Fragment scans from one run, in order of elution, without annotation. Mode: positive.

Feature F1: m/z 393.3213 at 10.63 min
dominant, above 50% of base peak | 89.0599; 133.0861
major, 15-50% | 85.1014
minor, 4-15% | 239.1492; 177.1124

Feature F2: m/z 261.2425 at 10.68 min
dominant, above 50% of base peak | 89.0599; 107.0704
major, 15-50% | 85.1014

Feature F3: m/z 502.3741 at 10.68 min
dominant, above 50% of base peak | 89.0599; 133.0861; 121.0650
major, 15-50% | 359.2071; 165.0913; 291.2319; 485.3480; 247.2059; 85.1014; 177.1126; 209.1175
minor, 4-15% | 147.0807; 87.0443; 135.0806; 93.0701; 163.1120; 271.1544; 149.0965; 335.2582

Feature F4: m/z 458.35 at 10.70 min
dominant, above 50% of base peak | 458.3464
major, 15-50% | 315.1806; 89.0599; 121.0650; 133.0861; 165.0914
minor, 4-15% | 441.3218; 291.2321; 209.1175; 85.1014; 247.2060; 147.0807; 177.1126
trace, below 4% | 93.0700; 135.0806; 227.1281; 163.1121; 271.1545; 149.0964

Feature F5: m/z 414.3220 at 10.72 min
dominant, above 50% of base peak | 271.1542; 121.0650; 89.0599
major, 15-50% | 165.0913; 133.0861; 85.1014; 397.2957
minor, 4-15% | 209.1176; 291.2320; 93.0700; 177.1126; 147.0807; 247.2059; 183.1019; 135.0804

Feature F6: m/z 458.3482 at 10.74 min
dominant, above 50% of base peak | 121.0650; 89.0599; 315.1805; 133.0861; 165.0913
major, 15-50% | 441.3218; 291.2318; 209.1176; 135.0806; 149.0963; 458.3415; 85.1014
minor, 4-15% | 177.1124; 147.0806; 93.0700; 163.1122; 247.2055; 227.1281; 335.2586; 447.3472; 271.1540; 119.0492

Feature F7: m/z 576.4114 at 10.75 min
dominant, above 50% of base peak | 87.0443
major, 15-50% | 576.4124; 131.0704; 89.0599; 175.0969; 133.0861; 277.2162; 233.1904
minor, 4-15% | 135.0806; 247.2061; 121.0650; 179.1069; 147.0805; 161.0962; 329.1963; 319.2267; 219.1232; 165.0912; 149.0963; 177.1129

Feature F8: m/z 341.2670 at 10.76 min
dominant, above 50% of base peak | 341.2672
trace, below 4% | 95.0857; 109.1012; 291.2325; 97.1013; 309.2382; 107.0858; 81.0701; 133.1011; 93.0699; 83.0859; 121.1015; 281.1904; 123.1170; 156.1752; 119.0858; 117.0549; 147.1173; 309.1851; 155.1069; 263.2367; 105.0700

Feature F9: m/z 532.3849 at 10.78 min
dominant, above 50% of base peak | 87.0442
major, 15-50% | 131.0705; 532.3872; 175.0968; 89.0599; 135.0806; 285.1698
minor, 4-15% | 133.0861; 179.1070; 233.1903; 277.2164; 121.0650; 247.2056; 161.0965; 147.0807

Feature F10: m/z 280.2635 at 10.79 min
dominant, above 50% of base peak | 95.0856; 81.0701; 109.1013; 245.2265; 263.2370
major, 15-50% | 83.0857; 280.2634; 97.1013; 133.1013; 123.1169; 121.1013; 147.1170; 161.1327; 119.0856; 93.0700; 107.0856; 135.1169; 149.1327; 163.1483; 100.0757; 175.1484; 105.0700

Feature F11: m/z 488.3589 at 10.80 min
dominant, above 50% of base peak | 87.0442; 131.0705
major, 15-50% | 241.1437; 135.0806; 488.3616; 89.0598; 179.1069; 133.0861; 175.0969
minor, 4-15% | 221.1176; 245.1900; 177.0912; 277.2164; 261.2216; 121.0649; 289.2162; 233.1904; 219.1748; 161.0963; 359.2070; 165.0913; 309.1695

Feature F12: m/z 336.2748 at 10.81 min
dominant, above 50% of base peak | 117.0547
major, 15-50% | 151.0967; 89.0598; 179.0916
minor, 4-15% | 85.1014; 103.0755; 87.0442; 119.0704; 133.0861; 319.2473; 107.0704

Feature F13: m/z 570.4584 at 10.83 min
dominant, above 50% of base peak | 89.0599; 133.0862
major, 15-50% | 227.2010; 85.1014; 177.1125
minor, 4-15% | 553.4342; 371.2284; 117.0912; 87.0443; 221.1396; 111.1171; 215.1272; 315.2886; 97.1014; 283.1762

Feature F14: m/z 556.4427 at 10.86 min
dominant, above 50% of base peak | 89.0599; 133.0861
major, 15-50% | 177.1124; 85.1014
minor, 4-15% | 539.4180; 157.0864; 257.2472; 117.0911; 371.2277; 87.0443; 447.3472; 97.1014; 301.2732

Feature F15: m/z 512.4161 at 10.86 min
dominant, above 50% of base peak | 89.0599; 133.0861
major, 15-50% | 177.1124; 85.1014
minor, 4-15% | 495.3897; 327.2016; 257.2478; 117.0911; 301.2736; 97.1013

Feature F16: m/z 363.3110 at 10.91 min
dominant, above 50% of base peak | 89.0599
major, 15-50% | 133.0861; 251.0471; 195.1229; 85.1013
minor, 4-15% | 177.1124; 107.0705; 151.0970

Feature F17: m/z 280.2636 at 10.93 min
dominant, above 50% of base peak | 95.0857; 81.0702; 263.2371; 245.2266; 109.1014; 280.2633; 83.0858
major, 15-50% | 97.1013; 123.1170; 133.1013; 121.1013; 147.1171; 135.1169; 93.0700; 161.1328; 107.0858; 119.0857; 175.1485; 149.1327; 163.1484; 137.1326; 114.0914

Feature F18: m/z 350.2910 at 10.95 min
dominant, above 50% of base peak | 117.0548
major, 15-50% | 179.0917
minor, 4-15% | 151.0967; 89.0599; 85.1014; 103.0755; 87.0442; 333.2632; 119.0704

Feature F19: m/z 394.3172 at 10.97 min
dominant, above 50% of base peak | 117.0546
major, 15-50% | 89.0598
minor, 4-15% | 223.1179; 85.1013; 163.0966; 87.0442

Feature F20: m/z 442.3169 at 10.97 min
dominant, above 50% of base peak | 117.0548
major, 15-50% | 299.1489
minor, 4-15% | 165.0913; 121.0650; 85.1014; 291.2320; 87.0443; 247.2059

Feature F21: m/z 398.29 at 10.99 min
dominant, above 50% of base peak | 117.0548
major, 15-50% | 255.1229
minor, 4-15% | 85.1014; 177.0913; 149.0964; 121.0649; 133.0649

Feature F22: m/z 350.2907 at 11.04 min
dominant, above 50% of base peak | 117.0548
major, 15-50% | 179.0917; 89.0599; 151.0967
minor, 4-15% | 87.0442; 103.0755; 85.1014; 119.0704

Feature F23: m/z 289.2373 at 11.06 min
dominant, above 50% of base peak | 117.0548; 103.0391
major, 15-50% | 135.0654
minor, 4-15% | 85.1013

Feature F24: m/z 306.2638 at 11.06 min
dominant, above 50% of base peak | 117.0548
major, 15-50% | 135.0654; 103.0391
minor, 4-15% | 289.2375; 85.1014

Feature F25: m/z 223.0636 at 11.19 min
dominant, above 50% of base peak | 223.0644
minor, 4-15% | 163.1124; 149.0232; 144.8659; 76.9392; 75.9448

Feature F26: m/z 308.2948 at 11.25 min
dominant, above 50% of base peak | 95.0856; 81.0702; 291.2696; 308.2917; 109.1017; 83.0858
major, 15-50% | 273.2589; 97.1013; 161.1327; 121.1011; 133.1014; 107.0859; 114.0914; 123.1171; 100.0757; 105.0702
minor, 4-15% | 135.1168; 119.0858; 137.1326; 125.0965; 97.0648; 111.1172

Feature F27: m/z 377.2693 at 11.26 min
dominant, above 50% of base peak | 261.1852
major, 15-50% | 345.2431
minor, 4-15% | 191.1070; 85.0650; 377.2686; 135.1169; 231.1598; 153.1278

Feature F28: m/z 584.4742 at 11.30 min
dominant, above 50% of base peak | 89.0599; 133.0861
major, 15-50% | 177.1122; 85.1013
minor, 4-15% | 567.4468; 117.0910; 285.2794; 97.1015; 371.2293; 87.0441; 83.0860

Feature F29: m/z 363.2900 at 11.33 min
dominant, above 50% of base peak | 331.2633
major, 15-50% | 303.2681
minor, 4-15% | 191.1431; 133.1013; 175.1481; 135.1169

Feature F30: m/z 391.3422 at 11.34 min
dominant, above 50% of base peak | 89.0598
major, 15-50% | 133.0860; 195.1230; 85.1014
minor, 4-15% | 107.0705; 177.1129; 391.3418; 151.0965

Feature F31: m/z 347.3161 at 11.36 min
dominant, above 50% of base peak | 89.0599
major, 15-50% | 151.0967; 133.0861
minor, 4-15% | 85.1013; 107.0704

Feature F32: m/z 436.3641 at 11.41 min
dominant, above 50% of base peak | 89.0599; 145.1223; 103.0755
major, 15-50% | 103.0392; 87.0444; 159.1022; 85.1015
minor, 4-15% | 101.0962; 133.0862; 97.1015; 119.0707; 345.2644; 265.1656; 107.0707; 203.1287; 223.2621

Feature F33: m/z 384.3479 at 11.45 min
dominant, above 50% of base peak | 338.3421; 97.1014
major, 15-50% | 240.2325; 83.0857; 81.0702; 95.0856; 321.3155; 109.1015; 256.2271; 111.1168; 121.1015; 303.3048; 135.1169; 127.1118; 149.1327; 203.1797
minor, 4-15% | 114.0916; 123.1169; 107.0859; 139.1117; 100.0758; 221.1911

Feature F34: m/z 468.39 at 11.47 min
dominant, above 50% of base peak | 157.1226
major, 15-50% | 159.1390; 141.1282; 191.1652; 209.1757
minor, 4-15% | 227.2007; 158.1356; 115.1215; 134.1081; 208.1729; 133.1045; 95.0857; 113.1059; 116.1249

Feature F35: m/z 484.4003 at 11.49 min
dominant, above 50% of base peak | 228.1962; 109.1015; 172.1335; 173.1177; 95.0858
major, 15-50% | 175.1481; 81.0702; 155.1070; 193.1591; 207.1752; 257.2109; 197.1903; 123.1171; 211.1703; 97.1014; 225.1858
minor, 4-15% | 119.0857; 137.0962; 189.1646; 147.1170; 285.2404; 210.1854

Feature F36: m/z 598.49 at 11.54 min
dominant, above 50% of base peak | 89.0599; 133.0861
major, 15-50% | 177.1123; 85.1014
minor, 4-15% | 581.4630; 299.2950; 371.2292; 97.1013; 117.0909; 87.0443

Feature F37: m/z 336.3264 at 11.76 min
dominant, above 50% of base peak | 95.0856; 319.2996; 81.0701; 109.1014; 83.0859; 301.2888
major, 15-50% | 90.9768; 97.1014; 336.3251; 158.9643; 123.1167; 135.1170; 121.1010; 93.0700; 149.1325; 147.1170; 111.1168; 114.0917; 107.0857; 133.1015; 128.1072; 161.1330

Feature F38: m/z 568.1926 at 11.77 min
dominant, above 50% of base peak | 299.0616; 237.0795; 355.0704
major, 15-50% | 285.0097; 91.0575; 223.0641; 371.1017; 167.0557; 225.0432
minor, 4-15% | 359.0291; 281.0508; 415.0378; 344.9766; 149.0450; 373.0809; 283.0305; 297.0821; 239.0948; 268.9785

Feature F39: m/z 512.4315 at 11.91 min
dominant, above 50% of base peak | 200.1648
major, 15-50% | 147.1171; 165.1277; 95.0857; 85.0651; 183.1383; 81.0701; 201.1487
minor, 4-15% | 123.1176; 121.1016; 83.0861; 97.1016; 175.1495; 109.1018; 285.2430; 228.1973; 119.0861; 99.0807

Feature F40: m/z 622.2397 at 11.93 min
dominant, above 50% of base peak | 423.1331; 223.0642; 225.0432; 291.1265; 285.0101
major, 15-50% | 91.0575; 283.0305; 355.0706; 299.0616; 159.1205; 439.1645; 227.0227; 81.0701; 371.1014; 268.9782; 93.0367
minor, 4-15% | 285.0459; 367.1251; 341.0562; 75.0265; 211.0283; 441.1421

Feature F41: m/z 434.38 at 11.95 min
dominant, above 50% of base peak | 157.1226
major, 15-50% | 434.3803; 311.2945

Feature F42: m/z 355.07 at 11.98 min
dominant, above 50% of base peak | 285.0096; 91.0575; 355.0695
major, 15-50% | 90.9766; 82.9450; 103.0754
minor, 4-15% | 268.9771; 158.9638; 271.3302

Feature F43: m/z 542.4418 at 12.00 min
dominant, above 50% of base peak | 197.1174; 87.0442; 135.0806
major, 15-50% | 89.0599; 289.2160; 261.2216; 109.0650; 179.1070; 131.0705; 265.1436
minor, 4-15% | 177.0913; 271.1543; 245.1895; 542.4457; 149.0959; 159.0808; 161.0964; 121.0647; 107.0858; 199.1697; 111.1169; 221.1181

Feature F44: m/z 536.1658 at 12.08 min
dominant, above 50% of base peak | 299.0615
major, 15-50% | 167.0556; 344.9769; 149.0450
minor, 4-15% | 415.0370; 281.0508; 91.0574; 359.0288; 239.0952; 283.0303; 503.1077; 225.0433; 223.0639

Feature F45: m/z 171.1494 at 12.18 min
dominant, above 50% of base peak | 171.1494; 89.0711
minor, 4-15% | 83.0858
trace, below 4% | 100.1120

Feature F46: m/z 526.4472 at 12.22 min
dominant, above 50% of base peak | 214.1804; 227.2009
major, 15-50% | 95.0856; 161.1325; 179.1433; 197.1541; 215.1643; 81.0702
minor, 4-15% | 109.1011; 135.1169; 97.1014; 137.1326; 133.1014; 83.0859; 85.0650; 121.1011

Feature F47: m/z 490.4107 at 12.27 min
dominant, above 50% of base peak | 111.1170
major, 15-50% | 103.0391; 199.1693; 121.0497
minor, 4-15% | 275.2222

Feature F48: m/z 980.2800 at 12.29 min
dominant, above 50% of base peak | 299.0616; 359.0299
major, 15-50% | 91.0575; 239.0953; 167.0556; 355.0700; 225.0435; 285.0096; 429.0888; 149.0453; 344.9776
minor, 4-15% | 281.0503; 221.0852; 415.0343; 227.0228

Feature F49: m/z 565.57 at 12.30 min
dominant, above 50% of base peak | 282.2791; 310.3103
major, 15-50% | 281.2952; 309.3260; 327.3373; 299.3056
minor, 4-15% | 565.5629

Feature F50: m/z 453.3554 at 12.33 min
dominant, above 50% of base peak | 453.3548; 341.2303
major, 15-50% | 385.1783
minor, 4-15% | 371.1629

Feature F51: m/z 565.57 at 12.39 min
dominant, above 50% of base peak | 282.2792; 310.3104
major, 15-50% | 281.2952; 309.3264; 299.3058; 327.3374
minor, 4-15% | 565.5667

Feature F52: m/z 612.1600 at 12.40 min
dominant, above 50% of base peak | 299.0616; 355.0706
major, 15-50% | 223.0643; 225.0435; 285.0092
minor, 4-15% | 91.0576; 281.0512; 297.0821; 357.0685; 283.0298; 167.0560; 239.0958; 227.0234; 373.0811

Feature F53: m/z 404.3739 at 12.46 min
dominant, above 50% of base peak | 103.0391; 121.0497
major, 15-50% | 275.2216
minor, 4-15% | 85.1014

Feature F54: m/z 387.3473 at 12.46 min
dominant, above 50% of base peak | 103.0391
major, 15-50% | 121.0497
minor, 4-15% | 85.1014; 75.0445

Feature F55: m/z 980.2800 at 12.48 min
dominant, above 50% of base peak | 299.0616; 239.0953
major, 15-50% | 359.0292; 91.0575; 167.0557; 355.0705; 225.0436; 285.0097; 429.0895; 221.0844; 149.0451; 344.9768
minor, 4-15% | 415.0382; 281.0508; 503.1094; 227.0227; 283.0290; 418.9968

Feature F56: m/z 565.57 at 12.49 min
dominant, above 50% of base peak | 310.3104; 282.2792
major, 15-50% | 309.3261; 281.2952; 327.3372; 299.3056
minor, 4-15% | 565.5667

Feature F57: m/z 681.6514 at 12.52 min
dominant, above 50% of base peak | 381.3843; 645.6306; 100.1122
major, 15-50% | 364.3567
minor, 4-15% | 117.1388

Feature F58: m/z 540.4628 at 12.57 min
dominant, above 50% of base peak | 228.1960; 175.1484
major, 15-50% | 95.0856; 193.1590; 109.1013; 211.1694; 81.0701; 83.0857; 97.1013
minor, 4-15% | 119.0856; 133.1012; 147.1166; 151.1485; 121.1014; 111.0808; 229.1794; 210.1856; 135.1168; 263.2374; 299.2579; 107.0855; 149.1329

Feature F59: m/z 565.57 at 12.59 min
dominant, above 50% of base peak | 310.3104; 282.2792
major, 15-50% | 281.2953; 309.3263; 327.3371; 299.3058
minor, 4-15% | 565.5651

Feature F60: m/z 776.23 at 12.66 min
dominant, above 50% of base peak | 355.0704; 299.0616; 285.0097; 359.0290
major, 15-50% | 91.0575; 223.0640; 371.1017; 225.0433; 429.0892; 167.0556
minor, 4-15% | 149.0450; 281.0508; 268.9784; 297.0822; 341.0181; 373.0809; 445.1203; 415.0374; 283.0304; 239.0954; 342.9980; 344.9771

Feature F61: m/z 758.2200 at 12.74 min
dominant, above 50% of base peak | 299.0617
major, 15-50% | 359.0293; 167.0558; 91.0575; 239.0954; 225.0432; 149.0451
minor, 4-15% | 415.0377; 429.0891; 355.0698; 281.0505; 344.9777; 285.0106; 221.0844; 503.1068; 283.0306

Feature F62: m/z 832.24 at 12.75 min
dominant, above 50% of base peak | 355.0704; 299.0616; 239.0952; 91.0575
major, 15-50% | 285.0097; 167.0556; 359.0291; 225.0432; 149.0451; 221.0847
minor, 4-15% | 344.9771; 415.0372; 429.0887; 281.0511; 373.0812; 418.9962; 268.9783; 283.0305

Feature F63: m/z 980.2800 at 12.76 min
dominant, above 50% of base peak | 299.0617; 359.0290
major, 15-50% | 239.0950; 167.0556; 355.0700; 91.0575; 225.0432; 285.0096; 429.0903; 221.0848; 149.0451
minor, 4-15% | 281.0503; 415.0372; 344.9771; 283.0309; 341.0182

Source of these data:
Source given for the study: environmental samples
Acquired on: Q Exactive
Preparation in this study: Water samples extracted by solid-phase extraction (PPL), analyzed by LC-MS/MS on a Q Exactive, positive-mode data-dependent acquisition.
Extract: solid-phase extraction (PPL)
Material: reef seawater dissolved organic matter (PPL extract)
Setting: coral reef, Moorea
Project: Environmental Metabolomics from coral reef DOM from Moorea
